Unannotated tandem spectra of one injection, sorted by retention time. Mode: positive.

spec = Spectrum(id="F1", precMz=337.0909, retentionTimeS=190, msms=[(70.013,17),(84.033,22),(110.029,100),(120.041,18),(129.064,19),(130.048,14),(147.077,27),(217.108,9),(244.144,33),(266.142,13)])

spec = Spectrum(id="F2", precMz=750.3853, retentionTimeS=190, msms=[(157.065,15),(167.049,15),(185.063,33),(258.141,21),(266.130,30),(281.132,15),(284.145,30),(285.148,10),(465.229,100),(466.232,26)])

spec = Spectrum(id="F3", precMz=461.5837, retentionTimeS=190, msms=[(70.014,26),(86.049,59),(110.029,100),(118.045,25),(120.041,29),(129.064,31),(187.114,61),(215.112,38),(229.094,26),(456.254,27)])

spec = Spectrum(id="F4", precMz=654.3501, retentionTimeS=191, msms=[(70.014,7),(136.039,38),(229.131,100),(230.133,14),(299.123,48),(300.124,9),(327.120,36),(328.123,7),(328.209,7),(337.093,10)])

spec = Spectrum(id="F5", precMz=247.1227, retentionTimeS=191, msms=[(70.014,7),(86.050,7),(91.007,8),(105.028,9),(110.030,15),(112.994,15),(120.041,100),(156.055,8),(174.097,37),(219.126,7)])

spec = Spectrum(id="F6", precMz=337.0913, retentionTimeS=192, msms=[(70.013,21),(84.033,25),(110.029,100),(120.041,19),(129.064,19),(130.048,21),(147.078,28),(155.059,10),(217.107,12),(244.144,38)])

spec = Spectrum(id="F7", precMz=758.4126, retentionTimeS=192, msms=[(86.048,11),(120.041,15),(217.108,16),(227.080,12),(245.106,15),(300.142,15),(344.167,100),(345.169,16),(588.302,32),(589.306,12)])

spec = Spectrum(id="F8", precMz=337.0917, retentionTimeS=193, msms=[(70.013,23),(84.033,25),(110.029,100),(120.040,16),(129.064,25),(130.049,16),(147.078,28),(155.060,10),(244.144,34),(266.140,12)])

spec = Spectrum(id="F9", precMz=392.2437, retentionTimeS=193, msms=[(86.049,88),(110.030,17),(120.041,100),(129.064,18),(136.038,12),(148.989,20),(159.058,19),(166.054,19),(199.155,17),(279.153,15)])

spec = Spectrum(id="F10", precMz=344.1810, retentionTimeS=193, msms=[(110.029,63),(141.066,19),(158.063,100),(159.065,16),(163.042,20),(168.048,17),(170.065,17),(185.078,19),(223.132,17),(251.128,26)])

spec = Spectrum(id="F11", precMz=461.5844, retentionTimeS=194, msms=[(83.996,19),(86.048,23),(110.029,100),(120.041,32),(129.064,28),(183.084,21),(187.116,25),(229.096,25),(235.098,24),(456.258,19)])

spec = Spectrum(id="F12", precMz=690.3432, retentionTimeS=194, msms=[(120.040,26),(201.097,18),(213.097,28),(229.131,31),(323.156,34),(331.148,35),(397.156,20),(428.205,100),(429.207,25),(673.340,19)])

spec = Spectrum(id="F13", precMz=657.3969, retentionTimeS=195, msms=[(136.040,5),(171.118,8),(197.100,7),(199.117,15),(229.132,10),(263.119,40),(264.122,6),(299.121,4),(360.180,100),(361.183,24)])

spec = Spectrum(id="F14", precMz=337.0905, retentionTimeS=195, msms=[(70.013,21),(84.033,23),(110.029,100),(120.040,16),(129.064,20),(130.049,17),(147.078,23),(217.110,13),(244.143,37),(266.142,11)])

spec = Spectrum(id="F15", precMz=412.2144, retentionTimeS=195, msms=[(70.013,8),(86.049,8),(110.029,14),(120.040,100),(121.044,10),(129.063,8),(159.059,8),(229.130,8),(263.118,10),(267.129,6)])

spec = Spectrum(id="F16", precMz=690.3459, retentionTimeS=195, msms=[(120.041,27),(213.098,37),(226.094,19),(229.130,77),(251.132,22),(269.088,21),(331.145,44),(395.217,19),(428.206,100),(429.210,23)])

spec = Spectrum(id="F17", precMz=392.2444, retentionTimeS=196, msms=[(84.032,5),(86.049,45),(110.029,13),(120.041,100),(121.043,10),(148.989,9),(166.054,7),(199.152,15),(233.144,18),(279.152,5)])

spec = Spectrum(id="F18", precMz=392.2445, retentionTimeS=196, msms=[(86.049,30),(103.011,3),(110.029,3),(120.041,100),(121.043,8),(129.065,3),(148.989,5),(199.154,5),(233.141,24),(245.163,6)])

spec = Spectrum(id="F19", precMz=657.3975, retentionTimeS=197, msms=[(120.041,5),(129.064,4),(136.038,4),(171.117,8),(199.117,16),(263.119,45),(264.121,9),(360.180,100),(361.183,23),(459.254,5)])

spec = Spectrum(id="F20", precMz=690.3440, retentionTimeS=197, msms=[(120.041,24),(213.098,35),(223.131,31),(229.130,97),(251.129,57),(331.147,38),(428.206,100),(429.210,25),(439.283,43),(461.279,28)])

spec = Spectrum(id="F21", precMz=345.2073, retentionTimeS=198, msms=[(70.014,19),(86.050,11),(110.029,100),(138.030,8),(178.104,21),(183.120,10),(223.131,87),(224.135,11),(229.131,35),(251.129,59)])

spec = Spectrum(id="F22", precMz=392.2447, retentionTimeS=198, msms=[(86.049,20),(103.010,2),(120.041,100),(121.044,9),(132.064,2),(233.142,17),(234.146,2),(245.164,5),(261.139,2)])

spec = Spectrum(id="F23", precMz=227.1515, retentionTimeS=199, msms=[(86.049,85),(98.050,7),(104.990,7),(112.994,7),(114.003,12),(114.049,42),(130.026,8),(154.125,100),(182.125,17),(227.152,15)])

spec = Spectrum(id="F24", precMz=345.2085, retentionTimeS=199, msms=[(70.013,25),(86.049,11),(110.029,100),(129.064,10),(178.104,18),(183.120,10),(223.132,75),(224.134,9),(229.131,27),(251.130,52)])

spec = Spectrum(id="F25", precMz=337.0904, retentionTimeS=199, msms=[(70.014,23),(84.033,24),(110.029,100),(120.040,18),(129.064,21),(130.049,16),(147.078,20),(217.109,9),(244.144,34),(266.141,9)])

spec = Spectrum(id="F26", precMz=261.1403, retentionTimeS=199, msms=[(98.931,100),(110.030,19),(112.993,7),(116.946,45),(120.041,29),(134.959,41),(152.973,20),(176.979,6),(182.979,8),(200.992,8)])

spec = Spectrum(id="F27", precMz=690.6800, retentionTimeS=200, msms=[(120.040,29),(223.132,28),(229.132,73),(251.129,40),(323.157,27),(331.144,43),(397.158,27),(428.206,100),(429.208,39),(439.283,32)])

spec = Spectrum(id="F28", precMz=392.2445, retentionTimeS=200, msms=[(86.049,19),(103.011,2),(110.029,2),(120.041,100),(121.044,10),(132.064,1),(233.142,19),(234.144,3),(245.166,3),(261.139,2)])

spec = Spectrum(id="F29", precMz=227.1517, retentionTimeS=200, msms=[(71.993,21),(86.049,94),(98.052,20),(101.905,10),(112.992,12),(114.050,57),(154.125,100),(182.053,10),(182.124,64),(227.148,15)])

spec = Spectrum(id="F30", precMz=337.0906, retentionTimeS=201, msms=[(70.013,21),(84.033,20),(110.029,100),(120.041,12),(129.064,25),(130.048,19),(147.078,19),(217.109,10),(244.144,31),(266.141,10)])

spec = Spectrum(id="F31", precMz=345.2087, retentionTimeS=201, msms=[(70.014,31),(84.032,19),(110.029,100),(120.041,18),(163.044,39),(178.105,18),(223.131,62),(229.134,25),(244.143,19),(251.131,46)])

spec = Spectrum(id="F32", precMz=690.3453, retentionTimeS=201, msms=[(120.042,17),(212.114,16),(229.131,40),(251.129,20),(269.087,27),(296.146,17),(323.160,19),(331.146,29),(428.205,100),(673.345,16)])

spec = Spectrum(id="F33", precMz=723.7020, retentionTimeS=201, msms=[(120.042,33),(205.091,46),(226.095,37),(263.118,63),(300.174,38),(323.159,46),(430.224,22),(485.235,27),(527.279,100),(673.346,30)])

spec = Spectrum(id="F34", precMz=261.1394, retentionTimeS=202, msms=[(98.931,11),(103.011,9),(105.027,10),(112.993,8),(114.050,8),(116.946,7),(120.041,100),(121.044,8),(132.043,7),(188.115,19)])

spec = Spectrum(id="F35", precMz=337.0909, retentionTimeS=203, msms=[(70.013,29),(84.033,25),(110.029,100),(120.040,16),(129.063,23),(130.048,17),(147.078,19),(217.108,8),(244.144,34),(266.142,10)])

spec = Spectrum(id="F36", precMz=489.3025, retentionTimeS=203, msms=[(70.013,18),(86.050,29),(120.040,54),(159.060,19),(183.121,100),(211.117,42),(217.110,52),(245.106,29),(261.138,33),(342.229,19)])

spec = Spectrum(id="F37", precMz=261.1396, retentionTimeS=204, msms=[(86.049,10),(98.931,35),(103.011,13),(105.027,14),(116.945,28),(120.040,100),(121.044,12),(134.959,15),(152.972,10),(188.115,27)])

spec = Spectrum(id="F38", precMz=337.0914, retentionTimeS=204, msms=[(70.013,24),(84.032,23),(110.029,100),(120.040,19),(129.064,26),(130.048,18),(147.078,20),(155.058,9),(217.109,12),(244.144,34)])

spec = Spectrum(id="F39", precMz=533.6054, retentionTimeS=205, msms=[(70.014,27),(110.030,46),(116.030,100),(129.062,34),(136.039,32),(226.130,44),(227.079,43),(229.132,24),(266.140,29),(274.136,23)])

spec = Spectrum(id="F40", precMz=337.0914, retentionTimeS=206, msms=[(70.014,24),(84.033,20),(110.029,100),(120.041,15),(129.064,28),(130.048,14),(147.077,22),(217.110,8),(244.144,46),(266.143,9)])

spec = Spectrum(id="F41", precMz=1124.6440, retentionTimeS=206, msms=[(455.259,11),(472.234,10),(583.323,29),(584.326,11),(781.466,40),(782.466,20),(926.505,100),(927.511,49),(928.509,17),(1124.646,42)])

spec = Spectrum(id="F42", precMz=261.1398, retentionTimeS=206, msms=[(98.930,100),(103.013,9),(110.030,16),(112.994,9),(116.946,58),(120.041,56),(134.959,39),(152.972,12),(188.114,24),(194.991,8)])

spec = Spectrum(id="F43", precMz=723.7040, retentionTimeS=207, msms=[(118.045,29),(205.093,68),(212.111,28),(226.094,33),(323.157,55),(430.221,33),(485.236,28),(527.280,100),(528.278,35),(673.344,34)])

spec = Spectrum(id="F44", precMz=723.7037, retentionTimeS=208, msms=[(120.041,38),(205.093,31),(212.112,38),(226.094,33),(269.087,32),(323.159,56),(380.162,33),(485.233,32),(526.263,38),(527.280,100)])

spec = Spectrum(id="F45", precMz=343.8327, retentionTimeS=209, msms=[(70.016,18),(84.033,25),(110.029,100),(120.041,25),(129.063,29),(147.079,18),(223.132,19),(244.146,24),(251.128,18),(341.169,17)])

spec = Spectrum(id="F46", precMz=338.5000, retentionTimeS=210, msms=[(70.014,27),(84.033,18),(110.029,100),(120.041,11),(129.064,25),(130.048,14),(147.078,31),(217.107,18),(244.144,56),(266.140,13)])

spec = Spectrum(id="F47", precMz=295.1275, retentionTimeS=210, msms=[(84.032,7),(98.930,10),(103.010,7),(110.029,18),(112.992,16),(120.041,100),(121.043,12),(130.027,13),(131.034,7),(222.103,32)])

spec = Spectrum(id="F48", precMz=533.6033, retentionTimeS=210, msms=[(70.014,33),(110.029,46),(116.029,100),(129.065,27),(136.039,25),(169.103,34),(226.132,31),(227.079,60),(266.138,20),(326.154,24)])

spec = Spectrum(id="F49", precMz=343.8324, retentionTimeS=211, msms=[(70.013,34),(84.033,24),(110.029,100),(120.041,35),(129.065,33),(130.024,16),(163.043,46),(223.132,29),(244.144,40),(251.130,20)])

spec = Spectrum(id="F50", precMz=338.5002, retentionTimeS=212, msms=[(70.014,31),(84.033,18),(110.029,100),(120.040,20),(129.064,25),(147.077,30),(155.058,13),(217.108,21),(244.144,73),(266.140,17)])

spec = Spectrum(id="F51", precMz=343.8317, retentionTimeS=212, msms=[(70.013,20),(84.033,13),(86.049,11),(104.990,11),(110.029,100),(120.041,16),(129.064,17),(163.045,24),(223.131,16),(244.142,19)])

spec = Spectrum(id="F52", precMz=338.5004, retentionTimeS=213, msms=[(70.013,23),(84.033,21),(110.029,100),(120.041,17),(129.064,27),(130.048,16),(147.078,28),(217.108,14),(244.144,70),(266.142,18)])

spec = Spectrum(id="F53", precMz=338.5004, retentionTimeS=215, msms=[(70.014,32),(84.032,20),(110.029,100),(120.041,13),(129.064,31),(130.048,19),(147.079,24),(217.109,17),(244.144,86),(266.142,17)])

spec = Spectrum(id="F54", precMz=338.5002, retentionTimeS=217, msms=[(70.013,29),(84.032,14),(110.029,100),(120.041,18),(129.064,24),(147.078,27),(217.107,17),(244.144,72),(266.141,17),(274.135,12)])

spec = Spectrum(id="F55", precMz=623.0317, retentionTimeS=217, msms=[(393.961,16),(413.968,11),(415.963,12),(455.981,17),(475.988,21),(477.984,37),(540.003,84),(541.005,11),(558.013,29),(623.032,100)])

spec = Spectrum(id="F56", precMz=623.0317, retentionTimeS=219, msms=[(393.960,17),(413.969,12),(415.961,9),(455.982,16),(475.989,16),(477.984,33),(540.003,83),(541.004,9),(558.014,28),(623.033,100)])

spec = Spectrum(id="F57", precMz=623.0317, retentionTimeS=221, msms=[(331.939,9),(393.961,17),(413.967,11),(415.964,12),(455.980,13),(475.988,16),(477.983,32),(540.003,79),(558.013,28),(623.031,100)])

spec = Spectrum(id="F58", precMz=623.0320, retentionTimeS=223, msms=[(393.960,18),(413.969,12),(415.965,13),(455.981,16),(475.988,23),(477.983,40),(540.003,95),(541.005,11),(558.015,36),(623.031,100)])

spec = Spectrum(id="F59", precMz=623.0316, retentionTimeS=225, msms=[(393.960,16),(413.967,10),(415.963,10),(455.981,15),(475.988,20),(477.982,30),(540.003,85),(541.007,9),(558.016,28),(623.032,100)])

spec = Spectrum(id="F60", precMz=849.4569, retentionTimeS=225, msms=[(272.156,100),(273.159,22),(286.122,51),(300.153,76),(357.201,35),(385.195,26),(550.281,25),(571.292,16),(585.296,16),(849.457,27)])

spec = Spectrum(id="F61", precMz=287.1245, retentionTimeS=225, msms=[(93.000,8),(110.030,44),(111.033,6),(132.056,8),(147.081,17),(174.986,100),(175.988,7),(178.106,8),(192.997,10),(223.135,7)])

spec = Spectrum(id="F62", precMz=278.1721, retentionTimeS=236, msms=[(91.008,46),(105.027,59),(117.029,71),(155.052,43),(179.056,41),(191.058,100),(205.074,51),(218.084,73),(233.110,84),(278.172,37)])

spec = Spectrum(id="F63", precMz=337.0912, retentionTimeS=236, msms=[(70.014,24),(84.032,20),(110.029,100),(120.041,15),(129.063,15),(130.048,18),(147.078,22),(217.109,12),(244.144,42),(337.090,15)])

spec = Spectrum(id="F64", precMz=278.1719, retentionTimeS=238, msms=[(91.008,49),(105.027,68),(117.029,71),(155.052,50),(191.057,100),(204.065,43),(205.075,55),(218.084,84),(233.109,85),(278.172,52)])

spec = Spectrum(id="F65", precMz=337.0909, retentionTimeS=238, msms=[(70.014,23),(84.033,22),(110.029,100),(120.041,17),(129.064,22),(130.048,15),(147.078,26),(217.108,12),(244.144,35),(337.091,8)])

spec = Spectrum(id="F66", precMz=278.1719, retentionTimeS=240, msms=[(91.008,48),(105.026,71),(117.029,72),(155.052,50),(179.054,42),(191.057,100),(205.075,69),(218.084,78),(233.110,86),(278.172,40)])

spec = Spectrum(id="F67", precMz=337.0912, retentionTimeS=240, msms=[(70.014,27),(84.033,22),(110.029,100),(120.041,15),(129.064,17),(130.047,10),(147.079,15),(244.143,23),(266.140,7),(337.093,9)])

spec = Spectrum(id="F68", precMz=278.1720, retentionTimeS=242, msms=[(91.008,53),(105.027,61),(117.030,73),(155.051,43),(179.056,36),(191.057,100),(205.075,60),(218.084,75),(233.109,95),(278.171,34)])

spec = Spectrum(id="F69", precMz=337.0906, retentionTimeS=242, msms=[(70.014,15),(84.033,19),(110.029,100),(120.042,13),(129.064,20),(130.049,11),(147.077,18),(244.143,32),(266.141,9),(337.093,11)])

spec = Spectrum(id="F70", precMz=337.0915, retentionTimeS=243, msms=[(70.014,31),(84.033,13),(110.029,100),(111.032,12),(120.040,22),(129.064,23),(147.078,26),(244.145,32),(292.972,12),(337.090,20)])

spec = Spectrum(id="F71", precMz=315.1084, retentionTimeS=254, msms=[(98.931,7),(104.991,27),(110.029,12),(134.958,7),(149.026,100),(150.031,8),(174.997,5),(194.971,13),(212.985,6),(292.963,6)])

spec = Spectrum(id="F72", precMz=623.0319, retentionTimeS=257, msms=[(393.960,22),(413.967,12),(415.963,11),(455.981,16),(475.988,17),(477.983,32),(540.003,92),(541.007,10),(558.014,31),(623.032,100)])

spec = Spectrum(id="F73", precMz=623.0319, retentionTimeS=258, msms=[(393.960,17),(413.967,14),(415.964,11),(455.982,15),(475.987,20),(477.985,38),(540.003,92),(541.009,9),(558.013,34),(623.032,100)])

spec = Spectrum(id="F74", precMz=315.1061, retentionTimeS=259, msms=[(95.040,5),(98.930,18),(104.989,20),(149.025,100),(150.026,9),(176.958,6),(194.972,13),(212.989,5),(231.035,5),(274.953,5)])

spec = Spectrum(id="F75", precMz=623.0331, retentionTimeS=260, msms=[(393.961,17),(413.968,15),(415.964,12),(455.981,16),(475.987,17),(477.983,33),(540.003,88),(541.005,10),(558.014,31),(623.032,100)])

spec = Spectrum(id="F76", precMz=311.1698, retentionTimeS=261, msms=[(111.003,13),(153.021,20),(154.023,3),(163.081,5),(181.019,5),(188.936,3),(191.077,13),(209.091,100),(210.093,9),(237.090,13)])

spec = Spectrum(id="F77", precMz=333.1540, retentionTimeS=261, msms=[(95.041,3),(101.905,4),(104.991,30),(105.994,4),(110.028,4),(116.941,4),(149.025,100),(150.029,13),(234.125,4),(333.153,17)])

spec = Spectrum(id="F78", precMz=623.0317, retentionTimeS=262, msms=[(393.959,14),(413.966,10),(415.963,12),(455.980,13),(475.988,20),(477.985,31),(540.002,79),(541.005,12),(558.014,30),(623.032,100)])

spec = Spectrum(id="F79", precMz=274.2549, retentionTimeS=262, msms=[(70.015,5),(88.028,11),(98.929,5),(102.048,7),(106.043,8),(134.957,7),(211.983,4),(256.244,25),(257.247,7),(274.257,100)])

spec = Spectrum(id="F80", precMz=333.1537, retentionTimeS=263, msms=[(104.990,25),(136.050,3),(149.026,100),(150.026,19),(194.974,5),(244.072,3),(274.953,4),(292.969,5),(331.190,5),(333.155,8)])

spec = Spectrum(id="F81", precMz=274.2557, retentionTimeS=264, msms=[(70.013,5),(88.030,12),(98.931,16),(106.043,8),(116.945,8),(134.961,5),(138.966,6),(230.223,5),(256.244,18),(274.256,100)])

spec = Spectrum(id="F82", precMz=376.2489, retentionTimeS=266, msms=[(208.118,5),(209.102,18),(218.104,7),(275.157,9),(292.185,34),(293.170,16),(302.170,28),(303.173,6),(358.236,3),(376.249,100)])

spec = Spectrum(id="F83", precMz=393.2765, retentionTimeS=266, msms=[(209.102,5),(275.156,2),(292.185,10),(293.170,7),(302.170,12),(303.174,2),(358.236,2),(376.249,100),(377.253,22),(378.254,3)])

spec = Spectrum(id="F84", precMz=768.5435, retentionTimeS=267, msms=[(376.249,54),(377.251,14),(378.256,3),(393.281,2),(394.261,5),(398.232,100),(399.234,5)])

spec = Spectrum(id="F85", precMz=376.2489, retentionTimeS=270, msms=[(208.117,6),(209.102,16),(218.103,6),(219.090,3),(275.156,10),(292.186,28),(293.169,13),(302.170,28),(303.173,5),(376.249,100)])

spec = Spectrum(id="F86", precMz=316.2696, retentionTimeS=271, msms=[(83.038,10),(95.040,16),(98.931,8),(104.990,41),(109.060,11),(110.028,7),(116.947,8),(139.074,9),(149.025,100),(150.029,17)])

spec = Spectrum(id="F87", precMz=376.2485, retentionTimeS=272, msms=[(110.027,6),(149.026,12),(208.117,6),(209.102,14),(275.153,10),(292.184,17),(292.972,7),(293.171,5),(302.169,22),(376.248,100)])

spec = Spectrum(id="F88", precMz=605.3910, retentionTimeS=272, msms=[(86.049,23),(120.040,71),(157.101,12),(185.098,15),(203.113,21),(262.160,100),(263.164,18),(290.157,97),(291.161,25),(403.248,16)])

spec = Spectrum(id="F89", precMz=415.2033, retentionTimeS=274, msms=[(104.952,8),(107.043,9),(110.026,7),(119.046,100),(135.043,13),(136.047,12),(182.921,5),(214.998,5),(301.156,7)])

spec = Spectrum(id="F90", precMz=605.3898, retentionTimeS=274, msms=[(86.049,12),(120.042,54),(121.047,9),(157.096,9),(203.113,12),(262.161,100),(263.160,12),(290.157,76),(291.168,14),(403.259,14)])

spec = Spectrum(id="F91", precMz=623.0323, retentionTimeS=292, msms=[(331.939,9),(393.961,18),(413.970,13),(415.963,12),(455.982,14),(475.987,21),(477.984,34),(540.002,90),(558.014,36),(623.032,100)])

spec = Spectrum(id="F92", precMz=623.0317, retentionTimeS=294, msms=[(393.961,17),(413.967,12),(415.963,12),(455.981,18),(475.989,20),(477.982,32),(540.002,87),(541.003,10),(558.015,33),(623.032,100)])

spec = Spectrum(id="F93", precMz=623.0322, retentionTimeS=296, msms=[(393.961,12),(413.968,13),(415.964,11),(455.981,15),(475.989,15),(477.983,30),(540.002,77),(541.005,9),(558.013,28),(623.032,100)])

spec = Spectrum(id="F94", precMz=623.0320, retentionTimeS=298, msms=[(331.939,13),(393.960,18),(415.963,13),(455.981,17),(475.988,18),(477.985,32),(540.004,89),(541.006,12),(558.014,29),(623.032,100)])

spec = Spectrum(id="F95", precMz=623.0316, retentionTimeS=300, msms=[(393.961,13),(413.968,11),(415.965,11),(455.981,17),(475.988,18),(477.983,32),(540.003,90),(541.006,12),(558.014,31),(623.032,100)])

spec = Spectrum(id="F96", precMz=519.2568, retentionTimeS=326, msms=[(104.949,7),(128.914,5),(161.027,4),(221.057,3),(268.981,4),(337.087,3),(351.172,3),(517.360,3),(517.463,3),(519.259,100)])

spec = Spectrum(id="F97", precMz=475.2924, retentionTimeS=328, msms=[(147.084,9),(251.026,100),(252.033,10),(253.028,4),(307.093,94),(308.097,21),(363.161,96),(364.164,25),(419.227,12),(473.339,35)])

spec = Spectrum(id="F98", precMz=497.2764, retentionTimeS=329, msms=[(104.948,11),(128.913,5),(176.037,6),(179.041,6),(186.966,10),(254.968,6),(337.093,10),(385.149,6),(441.212,13),(497.276,100)])

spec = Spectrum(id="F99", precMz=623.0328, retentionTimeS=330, msms=[(351.946,9),(393.961,14),(413.969,11),(415.962,16),(455.979,14),(475.988,20),(477.985,30),(540.003,84),(558.013,30),(623.033,100)])

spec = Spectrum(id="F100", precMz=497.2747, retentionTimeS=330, msms=[(128.917,5),(158.971,5),(186.967,5),(441.210,36),(442.208,15),(497.275,100)])

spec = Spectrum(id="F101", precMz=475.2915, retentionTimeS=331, msms=[(128.916,6),(147.083,5),(228.960,6),(251.026,93),(307.093,100),(308.096,22),(363.161,96),(364.163,21),(419.230,4),(473.340,18)])

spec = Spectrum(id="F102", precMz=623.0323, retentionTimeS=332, msms=[(331.939,15),(393.958,22),(413.966,14),(415.965,15),(455.982,16),(475.986,24),(477.984,38),(540.003,98),(558.014,37),(623.032,100)])

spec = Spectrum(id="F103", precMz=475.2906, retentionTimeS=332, msms=[(147.088,3),(251.025,74),(252.028,5),(307.094,100),(308.096,14),(325.101,4),(363.160,77),(364.162,24),(419.232,10),(473.339,14)])

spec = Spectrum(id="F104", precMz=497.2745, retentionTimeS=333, msms=[(132.951,3),(186.969,12),(385.146,3),(441.211,29),(442.212,9),(495.196,3),(497.274,100)])

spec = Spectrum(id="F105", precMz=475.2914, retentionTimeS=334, msms=[(147.080,5),(251.025,73),(252.030,12),(307.093,93),(308.096,21),(363.160,100),(364.165,22),(365.165,4),(419.229,7),(473.337,13)])

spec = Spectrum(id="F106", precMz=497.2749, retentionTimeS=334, msms=[(104.950,2),(186.966,2),(223.074,2),(235.028,2),(309.100,3),(364.165,2),(385.158,2),(441.209,30),(442.212,7),(497.275,100)])

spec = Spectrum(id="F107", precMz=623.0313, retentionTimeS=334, msms=[(393.960,14),(413.971,9),(415.964,9),(455.985,13),(475.985,13),(477.985,35),(540.003,81),(541.004,9),(558.015,24),(623.033,100)])

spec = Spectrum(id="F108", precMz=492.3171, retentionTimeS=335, msms=[(104.949,4),(251.026,29),(252.028,5),(307.095,42),(308.098,13),(363.161,100),(364.162,23),(419.224,16),(441.210,11),(475.298,5)])

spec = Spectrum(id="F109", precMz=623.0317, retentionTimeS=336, msms=[(393.960,16),(413.969,13),(415.966,13),(455.984,13),(475.988,16),(477.983,30),(540.003,82),(541.003,8),(558.013,31),(623.031,100)])

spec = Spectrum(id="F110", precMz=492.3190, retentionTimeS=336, msms=[(104.950,12),(186.964,8),(251.025,33),(307.094,76),(308.100,11),(363.161,100),(364.165,27),(365.170,5),(419.228,19),(441.213,12)])

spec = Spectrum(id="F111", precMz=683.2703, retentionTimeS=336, msms=[(128.914,3),(163.978,4),(228.959,6),(363.161,3),(497.270,3),(519.256,100),(520.260,36),(521.268,11),(521.451,3),(547.469,8)])

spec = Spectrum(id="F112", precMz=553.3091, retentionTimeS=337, msms=[(228.960,7),(251.029,9),(307.094,52),(308.097,17),(363.161,100),(364.164,27),(419.228,30),(420.228,11),(421.232,8),(550.629,20)])

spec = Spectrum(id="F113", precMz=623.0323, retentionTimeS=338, msms=[(393.960,17),(413.968,14),(415.966,10),(455.981,16),(475.989,13),(477.984,31),(540.003,80),(541.005,9),(558.015,32),(623.033,100)])

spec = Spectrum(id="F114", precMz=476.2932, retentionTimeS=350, msms=[(186.967,6),(251.028,33),(252.027,7),(307.092,34),(308.096,11),(363.161,28),(364.166,8),(420.230,7),(474.278,27),(476.293,100)])

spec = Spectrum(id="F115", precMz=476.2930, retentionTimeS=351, msms=[(104.947,12),(228.961,9),(251.027,53),(252.026,8),(307.094,100),(308.098,11),(363.160,44),(364.161,8),(474.276,50),(476.294,82)])

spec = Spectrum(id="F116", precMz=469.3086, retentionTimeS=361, msms=[(104.947,16),(184.864,10),(193.060,5),(244.944,6),(304.959,5),(469.307,100)])

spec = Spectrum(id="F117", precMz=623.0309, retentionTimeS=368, msms=[(331.941,10),(393.960,15),(413.967,12),(415.961,10),(455.979,18),(475.988,14),(477.982,37),(540.003,89),(558.016,34),(623.032,100)])

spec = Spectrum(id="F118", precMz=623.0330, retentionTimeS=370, msms=[(331.940,11),(393.960,18),(413.969,13),(415.964,12),(455.982,17),(475.991,13),(477.983,25),(540.003,80),(558.013,33),(623.033,100)])

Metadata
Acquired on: impact HD
Sample: extract: methanol; medium: DSMZ medium 830; run type: medium control; setting: growth temperature 30 C
Project: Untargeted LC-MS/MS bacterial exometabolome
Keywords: Natural products
MassIVE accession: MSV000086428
